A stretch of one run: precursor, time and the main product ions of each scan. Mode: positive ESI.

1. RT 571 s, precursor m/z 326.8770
325.274;100%
158.963;75%
90.975;57%
280.904;52%
277.069;52%
286.920;52%
124.899;51%
284.916;48%
214.139;47%
233.904;46%
192.882;45%
246.876;45%
251.903;45%
253.910;44%

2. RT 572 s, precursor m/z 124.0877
124.088;100%
105.956;6%

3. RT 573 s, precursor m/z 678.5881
227.201;100%
678.589;87%
255.230;38%
676.774;32%
190.903;22%
283.301;21%
384.748;19%
191.905;19%
245.825;18%
283.265;18%
663.490;18%
284.182;17%
509.346;16%
517.477;16%

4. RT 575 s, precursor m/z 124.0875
124.087;100%
105.956;10%

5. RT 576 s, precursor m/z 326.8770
90.975;100%
158.965;79%
261.894;56%
76.877;51%
279.903;50%
280.963;45%
243.884;42%
281.904;42%
238.891;41%
262.889;41%
257.882;37%
233.896;36%
325.247;36%
263.891;31%

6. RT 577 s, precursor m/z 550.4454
550.444;100%
528.026;4%
507.400;4%
547.889;4%
211.092;4%
251.899;4%
358.737;4%
185.897;3%
297.876;3%
255.233;3%
448.889;3%
548.620;3%
226.957;3%
446.710;3%

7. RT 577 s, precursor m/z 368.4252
368.426;100%
222.988;19%
324.327;15%
324.799;14%
268.269;13%
184.887;12%
352.319;11%
158.963;10%
320.873;10%
207.005;9%
208.894;8%
284.812;6%
285.910;6%
96.090;4%

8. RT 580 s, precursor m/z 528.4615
254.209;100%
462.394;47%
484.439;46%
255.219;43%
485.449;37%
528.458;37%
80.942;30%
463.396;30%
253.925;30%
302.274;29%
375.329;26%
184.887;24%
513.972;24%
442.919;23%

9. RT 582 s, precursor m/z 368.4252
368.426;100%
316.826;17%
233.022;16%
140.906;15%
242.847;15%
208.911;14%
205.132;14%
80.946;14%
312.776;12%
366.375;12%
157.116;11%
269.176;11%
324.329;11%
252.887;10%

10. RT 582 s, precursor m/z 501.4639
484.438;100%
302.271;88%
485.438;57%
254.211;44%
162.907;42%
167.932;40%
486.446;35%
499.387;35%
297.241;30%
184.891;29%
168.035;29%
304.263;28%
303.277;27%
346.784;26%

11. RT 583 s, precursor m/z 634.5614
227.202;100%
255.232;67%
634.561;65%
256.233;14%
228.204;12%
292.928;11%
165.110;10%
129.984;10%
89.056;9%
446.819;9%
95.085;9%
632.514;9%
101.074;8%
239.147;8%

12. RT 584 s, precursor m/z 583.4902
583.488;100%
341.267;46%
323.260;39%
369.264;27%
352.801;20%
346.796;18%
248.854;18%
547.615;16%
580.544;16%
405.828;16%
539.462;16%
218.925;15%
265.996;15%
550.330;15%

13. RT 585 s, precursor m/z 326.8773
90.977;100%
158.967;78%
261.895;63%
213.886;50%
325.275;44%
325.234;41%
263.889;41%
281.914;40%
241.869;37%
257.923;37%
236.908;37%
192.969;36%
212.887;36%
215.893;35%

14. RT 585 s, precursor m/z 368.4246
368.426;100%
252.877;13%
324.334;12%
233.032;11%
366.151;11%
184.882;11%
323.914;11%
280.717;9%
312.204;9%
299.084;9%
224.916;9%
320.869;9%
82.943;8%
136.965;8%

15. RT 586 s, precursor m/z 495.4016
495.402;100%
158.965;5%
492.430;2%
184.888;2%
190.899;2%
485.300;2%
455.374;1%
475.340;1%
271.320;1%
228.216;1%
208.888;1%
242.925;1%
354.015;1%
293.810;1%

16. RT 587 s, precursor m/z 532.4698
532.472;100%
268.264;14%
490.423;13%
226.953;12%
158.964;10%
248.203;10%
317.914;10%
275.268;9%
486.984;8%
530.853;8%
147.059;8%
492.429;8%
296.988;7%
514.424;7%

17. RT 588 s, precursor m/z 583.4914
583.490;100%
184.887;11%
238.904;9%
469.451;9%
265.096;8%
323.264;8%
449.408;8%
388.857;8%
164.921;7%
248.860;7%
365.995;7%
169.197;7%
316.773;7%
244.228;7%

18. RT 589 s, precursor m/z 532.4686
532.469;100%
226.952;23%
296.870;12%
226.215;12%
496.297;12%
320.873;11%
158.961;10%
227.949;10%
366.820;10%
510.494;10%
248.196;10%
90.976;10%
258.901;9%
184.892;9%

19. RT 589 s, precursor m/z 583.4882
583.489;100%
580.539;18%
80.948;16%
277.111;15%
542.226;15%
452.777;15%
288.835;14%
438.825;14%
384.061;13%
248.863;13%
283.113;13%
310.891;12%
128.988;12%
567.451;11%

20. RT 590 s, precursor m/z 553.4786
553.481;100%
550.617;14%
348.894;9%
182.892;9%
258.156;9%
151.100;9%
142.172;8%
539.457;8%
212.214;7%
467.218;7%
528.478;7%
549.002;7%
355.307;7%
464.686;7%

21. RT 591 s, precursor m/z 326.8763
90.975;100%
158.968;63%
261.891;57%
90.053;36%
138.903;31%
302.920;31%
98.960;31%
263.894;30%
282.816;29%
242.847;29%
279.905;27%
190.020;27%
233.940;27%
268.264;25%

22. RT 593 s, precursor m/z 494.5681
494.566;100%
492.431;12%
158.960;8%
212.197;8%
322.305;7%
190.901;7%
451.424;7%
471.836;7%
210.117;7%
270.314;7%
378.820;7%
491.125;6%
252.878;6%
282.702;6%

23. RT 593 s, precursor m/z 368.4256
368.425;100%
257.145;13%
339.222;13%
366.204;13%
90.974;11%
185.799;11%
268.258;11%
184.893;10%
289.069;10%
242.931;10%
366.236;9%
87.975;9%
218.939;9%
252.879;8%

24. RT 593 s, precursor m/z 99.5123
97.006;100%
89.970;50%

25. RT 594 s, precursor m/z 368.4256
368.424;100%
252.884;16%
184.889;14%
298.861;10%
324.334;10%
203.065;9%
320.863;8%
366.064;7%
190.899;7%
126.072;7%
189.117;6%
268.268;6%
328.889;6%
366.129;6%

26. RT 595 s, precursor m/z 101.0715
101.072;100%
99.900;50%
100.117;40%
101.108;37%

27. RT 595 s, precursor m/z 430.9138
226.954;100%
90.976;60%
250.884;35%
190.904;34%
158.971;31%
280.851;30%
296.854;28%
362.308;28%
429.291;28%
346.796;26%
371.240;26%
428.422;25%
428.974;23%
428.295;22%

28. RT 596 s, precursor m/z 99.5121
97.010;100%
80.939;36%

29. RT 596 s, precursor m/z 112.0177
98.007;100%
109.019;97%
100.014;51%
106.017;51%
101.010;46%
97.018;45%
110.015;43%
88.005;38%
98.958;34%
88.117;17%
100.858;14%
99.945;12%
101.072;11%

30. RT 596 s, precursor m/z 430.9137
226.951;100%
158.966;40%
294.940;26%
90.975;20%
227.955;17%
429.319;15%
316.200;14%
90.997;14%
199.166;13%
252.875;12%
324.315;11%
428.306;9%
221.867;9%
325.343;9%

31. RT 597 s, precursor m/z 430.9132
226.952;100%
158.964;40%
90.977;32%
325.332;19%
294.947;18%
311.287;15%
156.937;13%
258.894;13%
282.882;12%
292.165;12%
298.809;12%
295.095;12%
365.306;12%
342.797;11%

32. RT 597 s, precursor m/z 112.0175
106.016;100%
101.007;90%
98.006;89%
100.012;78%
97.009;71%
88.004;62%
97.031;62%
99.007;59%
109.016;52%
110.017;42%
110.034;37%
88.023;35%
79.997;33%
107.011;33%

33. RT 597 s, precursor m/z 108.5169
98.013;100%
100.962;23%
107.014;21%
101.010;20%
96.012;19%
85.000;19%
79.995;19%
92.949;18%
106.015;17%
90.946;12%
101.123;11%
98.131;5%

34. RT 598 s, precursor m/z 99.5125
97.009;100%
88.004;50%
88.023;40%
98.007;29%
79.018;18%
87.004;9%
89.003;8%
96.883;6%
79.000;5%
79.999;5%
82.010;5%
91.008;5%
83.018;5%
96.010;4%

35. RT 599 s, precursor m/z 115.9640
115.963;100%
97.990;29%
114.026;23%
97.931;22%

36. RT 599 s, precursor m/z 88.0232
79.015;100%
86.006;84%
78.997;68%
74.937;39%
78.041;10%

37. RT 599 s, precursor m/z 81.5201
79.019;100%
79.063;50%

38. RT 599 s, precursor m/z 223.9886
184.987;100%
200.975;85%
159.967;82%
161.970;65%
97.968;57%
156.978;45%
143.961;42%
140.995;40%
141.956;39%
182.984;37%
159.872;32%
115.963;29%
177.955;26%
112.954;24%

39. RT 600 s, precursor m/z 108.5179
96.010;100%
87.004;86%
98.013;69%
90.949;40%
105.015;25%
97.012;21%
97.034;18%
74.939;17%
95.010;17%
88.955;16%
86.008;15%
99.051;15%
89.959;15%
89.934;14%

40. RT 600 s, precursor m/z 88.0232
88.022;100%
78.997;89%
79.020;83%

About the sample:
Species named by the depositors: Homo sapiens
MS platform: maXis
Study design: Personal beauty products brought in by volunteers were analysed by LC-MS/MS to catalogue ingredients that later appear on skin. The products were sampled before the study (T0) and when volunteers returned to their normal routine (weeks 7-9). Each run is one product from one volunteer.
Method: UPLC-Q-TOF maXis positive mode
Material: personal beauty product
Dataset: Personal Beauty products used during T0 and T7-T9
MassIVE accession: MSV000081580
